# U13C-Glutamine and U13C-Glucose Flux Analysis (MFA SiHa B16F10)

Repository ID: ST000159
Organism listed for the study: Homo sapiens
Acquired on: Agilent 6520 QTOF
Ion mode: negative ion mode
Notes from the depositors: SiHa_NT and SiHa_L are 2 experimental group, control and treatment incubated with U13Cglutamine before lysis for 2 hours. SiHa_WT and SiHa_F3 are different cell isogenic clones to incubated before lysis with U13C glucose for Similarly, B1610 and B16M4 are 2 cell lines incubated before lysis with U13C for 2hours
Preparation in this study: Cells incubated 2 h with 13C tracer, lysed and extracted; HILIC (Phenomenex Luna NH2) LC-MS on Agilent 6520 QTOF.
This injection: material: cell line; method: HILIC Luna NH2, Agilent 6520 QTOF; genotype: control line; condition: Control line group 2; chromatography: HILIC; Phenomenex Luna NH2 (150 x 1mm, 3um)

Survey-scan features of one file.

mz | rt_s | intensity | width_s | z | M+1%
388.816 | 151 | 1.5e3 | 18 | - | -
171.138 | 151 | 1.2e3 | 48 | - | -
655.549 | 151 | 1.2e3 | 13 | - | -
149.009 | 152 | 3.2e3 | 12 | - | -
224.028 | 152 | 2.5e3 | 10 | - | -
534.391 | 152 | 1.4e3 | 7 | - | -
259.058 | 152 | 1.2e3 | 22 | - | -
646.611 | 152 | 1.2e3 | 13 | - | -
727.993 | 152 | 1.1e3 | 18 | - | -
681.533 | 152 | 1.1e3 | 9 | - | -
479.175 | 153 | 2.8e3 | 15 | 1 | 46
211.127 | 153 | 2.8e3 | 5 | - | -
967.999 | 153 | 2.2e3 | 20 | - | -
359.119 | 153 | 2.2e3 | 10 | - | -
281.106 | 153 | 2.1e3 | 36 | - | -
611.349 | 153 | 1.8e3 | 8 | - | -
958.975 | 153 | 1.4e3 | 20 | - | -
174.055 | 153 | 1.3e3 | 13 | - | -
121.042 | 153 | 1.3e3 | 21 | - | -
367.242 | 153 | 1.3e3 | 16 | - | -
393.283 | 153 | 1.2e3 | 17 | - | -
646.602 | 153 | 1.1e3 | 8 | - | -
156.076 | 154 | 1.9e3 | 25 | - | -
409.243 | 154 | 1.5e3 | 8 | - | -
143.107 | 154 | 1.4e3 | 68 | - | -
345.114 | 154 | 1.3e3 | 8 | - | -
940.000 | 154 | 1.3e3 | 22 | - | -
635.208 | 154 | 1.3e3 | 36 | 1 | 52
352.854 | 154 | 1.2e3 | 20 | - | -
262.121 | 154 | 1.2e3 | 47 | - | -
292.892 | 154 | 1.1e3 | 6 | - | -
519.112 | 154 | 1.0e3 | 13 | - | -
245.077 | 155 | 3.0e3 | 30 | - | -
259.112 | 155 | 2.3e3 | 50 | - | -
120.038 | 155 | 2.3e3 | 18 | - | -
263.099 | 155 | 1.4e3 | 9 | - | -
255.088 | 155 | 1.0e3 | 13 | - | -
212.079 | 156 | 2.7e3 | 16 | - | -
558.348 | 156 | 1.3e3 | 15 | - | -
386.814 | 156 | 1.2e3 | 14 | - | -
227.029 | 157 | 1.0e3 | 7 | - | -
1001.919 | 158 | 2.8e3 | 31 | 1 | 25
125.036 | 158 | 1.8e3 | 29 | - | -
418.072 | 158 | 1.6e3 | 9 | - | -
564.363 | 158 | 1.5e3 | 13 | - | -
264.159 | 158 | 1.3e3 | 12 | - | -
566.374 | 159 | 2.4e3 | 14 | 1 | 58
492.343 | 159 | 2.3e3 | 16 | 1 | 45
409.239 | 159 | 1.7e3 | 10 | 1 | 34
602.342 | 159 | 1.4e3 | 8 | 1 | 53
435.255 | 159 | 1.4e3 | 8 | - | -
146.027 | 160 | 1.7e3 | 18 | - | -
569.360 | 160 | 1.6e3 | 17 | - | -
295.048 | 160 | 1.1e3 | 8 | - | -
293.054 | 161 | 2.1e3 | 16 | - | -
538.349 | 161 | 2.0e3 | 15 | - | -
500.234 | 161 | 1.9e3 | 14 | - | -
559.341 | 161 | 1.7e3 | 15 | - | -
134.047 | 161 | 1.6e3 | 15 | - | -
556.334 | 162 | 2.6e3 | 18 | - | -
585.365 | 162 | 1.4e3 | 14 | - | -
506.329 | 162 | 1.0e3 | 12 | - | -
477.332 | 163 | 1.5e3 | 6 | - | -
494.349 | 164 | 1.7e3 | 12 | - | -
377.151 | 164 | 1.2e3 | 4 | - | -
155.946 | 164 | 1.1e3 | 19 | - | -
806.213 | 165 | 1.3e3 | 17 | - | -
165.073 | 165 | 1.3e3 | 14 | - | -
477.327 | 167 | 1.7e3 | 9 | - | -
417.322 | 167 | 1.3e3 | 9 | - | -
361.011 | 167 | 1.2e3 | 10 | - | -
315.115 | 169 | 1.1e3 | 7 | - | -
227.086 | 170 | 1.7e3 | 32 | - | -
361.006 | 170 | 1.5e3 | 30 | - | -
111.020 | 170 | 1.5e3 | 19 | - | -
491.335 | 170 | 1.4e3 | 16 | - | -
376.143 | 170 | 1.4e3 | 10 | - | -
326.031 | 170 | 1.3e3 | 24 | - | -
283.031 | 171 | 3.4e3 | 70 | - | -
399.116 | 171 | 1.5e3 | 67 | - | -
433.131 | 171 | 1.2e3 | 9 | - | -
347.128 | 171 | 1.1e3 | 8 | - | -
247.043 | 171 | 1.0e3 | 21 | - | -
281.055 | 172 | 2.0e3 | 27 | - | -
245.080 | 173 | 3.0e3 | 20 | - | -
112.051 | 173 | 2.1e3 | 37 | - | -
285.044 | 174 | 1.5e3 | 17 | - | -
366.109 | 175 | 2.5e3 | 76 | - | -
349.242 | 176 | 1.4e3 | 8 | - | -
489.278 | 177 | 2.4e3 | 19 | 1 | 37
368.117 | 178 | 2.6e3 | 74 | - | -
735.540 | 179 | 3.0e3 | 25 | 1 | 59
433.138 | 179 | 1.8e3 | 19 | - | -
659.510 | 179 | 1.2e3 | 17 | - | -
439.142 | 179 | 1.1e3 | 18 | - | -
335.225 | 180 | 3.2e3 | 14 | 1 | 21
422.320 | 180 | 2.2e3 | 10 | - | -
841.512 | 180 | 1.9e3 | 18 | 1 | 62
720.537 | 180 | 1.1e3 | 20 | - | -
212.076 | 180 | 1.1e3 | 25 | - | -
156.077 | 181 | 1.9e3 | 39 | - | -
817.503 | 181 | 1.6e3 | 18 | - | -
588.440 | 181 | 1.4e3 | 17 | - | -
131.044 | 181 | 1.2e3 | 7 | - | -
225.070 | 181 | 1.1e3 | 13 | - | -
263.097 | 182 | 2.7e3 | 34 | - | -
367.027 | 182 | 2.7e3 | 88 | - | -
351.220 | 182 | 2.4e3 | 20 | 1 | 27
567.199 | 182 | 1.2e3 | 17 | - | -
871.528 | 183 | 3.0e3 | 20 | 1 | 66
841.504 | 183 | 1.7e3 | 14 | 1 | 71
775.569 | 183 | 1.5e3 | 28 | - | -
308.197 | 183 | 1.4e3 | 14 | - | -
685.529 | 184 | 1.5e3 | 22 | 1 | 65
285.044 | 184 | 1.5e3 | 18 | - | -
348.134 | 185 | 2.1e3 | 36 | - | -
323.191 | 185 | 1.9e3 | 12 | - | -
290.055 | 185 | 1.3e3 | 27 | - | -
222.050 | 185 | 1.3e3 | 39 | - | -
347.130 | 185 | 1.2e3 | 14 | - | -
615.455 | 185 | 1.2e3 | 21 | - | -
322.213 | 185 | 1.1e3 | 19 | - | -
791.494 | 185 | 1.1e3 | 18 | - | -
209.068 | 185 | 1.1e3 | 31 | - | -
283.091 | 186 | 1.6e3 | 19 | - | -
425.256 | 186 | 1.5e3 | 14 | - | -
493.332 | 186 | 1.5e3 | 7 | - | -
845.530 | 187 | 1.8e3 | 21 | 1 | 73
411.237 | 187 | 1.2e3 | 14 | - | -
614.454 | 188 | 2.7e3 | 22 | - | -
367.220 | 188 | 2.4e3 | 19 | 1 | 27
397.226 | 188 | 2.2e3 | 15 | 1 | 27
793.503 | 188 | 1.6e3 | 16 | 1 | 71
503.286 | 188 | 1.0e3 | 6 | - | -
404.142 | 189 | 1.7e3 | 101 | - | -
463.295 | 189 | 1.6e3 | 21 | - | -
250.144 | 189 | 1.4e3 | 9 | - | -
419.151 | 189 | 1.2e3 | 5 | - | -
343.119 | 189 | 1.1e3 | 37 | - | -
282.034 | 189 | 1.1e3 | 18 | - | -
371.142 | 190 | 2.7e3 | 7 | - | -
774.573 | 190 | 2.4e3 | 24 | - | -
746.548 | 190 | 1.7e3 | 22 | - | -
354.205 | 190 | 1.1e3 | 15 | - | -
660.843 | 191 | 2.5e3 | 15 | 1 | 30
524.279 | 191 | 2.2e3 | 20 | - | -
283.086 | 191 | 1.6e3 | 6 | - | -
525.286 | 191 | 1.5e3 | 9 | - | -
287.003 | 191 | 1.1e3 | 9 | - | -
349.205 | 192 | 1.7e3 | 8 | - | -
465.161 | 192 | 1.4e3 | 7 | - | -
495.331 | 192 | 1.1e3 | 15 | - | -
529.304 | 192 | 1.1e3 | 10 | - | -
441.249 | 192 | 1.1e3 | 10 | - | -
566.213 | 192 | 1.0e3 | 5 | - | -
526.293 | 193 | 1.8e3 | 22 | - | -
795.519 | 193 | 1.4e3 | 30 | - | -
417.207 | 193 | 1.3e3 | 13 | - | -
281.109 | 194 | 2.3e3 | 27 | - | -
370.136 | 194 | 1.2e3 | 7 | - | -
602.453 | 194 | 1.1e3 | 16 | 1 | 53
847.546 | 194 | 1.1e3 | 18 | 1 | 71
468.309 | 194 | 1.0e3 | 13 | - | -
823.537 | 195 | 2.3e3 | 28 | 1 | 73
383.172 | 195 | 1.4e3 | 19 | - | -
370.127 | 195 | 1.2e3 | 29 | - | -
177.042 | 195 | 1.1e3 | 35 | - | -
462.299 | 196 | 2.8e3 | 18 | - | -
439.290 | 196 | 1.7e3 | 12 | - | -
511.269 | 196 | 1.5e3 | 19 | - | -
572.217 | 196 | 1.4e3 | 40 | - | -
796.517 | 196 | 1.3e3 | 16 | - | -
432.273 | 196 | 1.2e3 | 29 | - | -
771.528 | 196 | 1.2e3 | 12 | - | -
315.119 | 197 | 2.9e3 | 25 | - | -
455.282 | 197 | 1.1e3 | 14 | - | -
673.526 | 197 | 1.1e3 | 12 | - | -
827.552 | 197 | 1.0e3 | 13 | - | -
314.165 | 198 | 1.8e3 | 12 | - | -
567.210 | 198 | 1.4e3 | 27 | - | -
483.307 | 198 | 1.1e3 | 16 | - | -
498.261 | 199 | 1.8e3 | 19 | - | -
503.291 | 199 | 1.3e3 | 14 | 1 | 45
766.550 | 199 | 1.1e3 | 12 | - | -
455.287 | 200 | 1.1e3 | 16 | - | -
796.530 | 200 | 1.0e3 | 14 | - | -
287.000 | 201 | 1.4e3 | 41 | - | -
337.194 | 201 | 1.3e3 | 6 | - | -
452.278 | 202 | 1.8e3 | 23 | - | -
497.260 | 202 | 1.4e3 | 20 | - | -
237.113 | 202 | 1.3e3 | 10 | - | -
497.252 | 203 | 1.5e3 | 10 | - | -
275.105 | 203 | 1.3e3 | 64 | - | -
376.146 | 204 | 3.5e3 | 92 | - | -
151.060 | 204 | 2.7e3 | 84 | - | -
567.223 | 204 | 1.4e3 | 10 | - | -
286.099 | 204 | 1.3e3 | 10 | - | -
370.134 | 204 | 1.1e3 | 11 | - | -
120.987 | 205 | 1.4e3 | 56 | - | -
383.167 | 205 | 1.2e3 | 27 | - | -
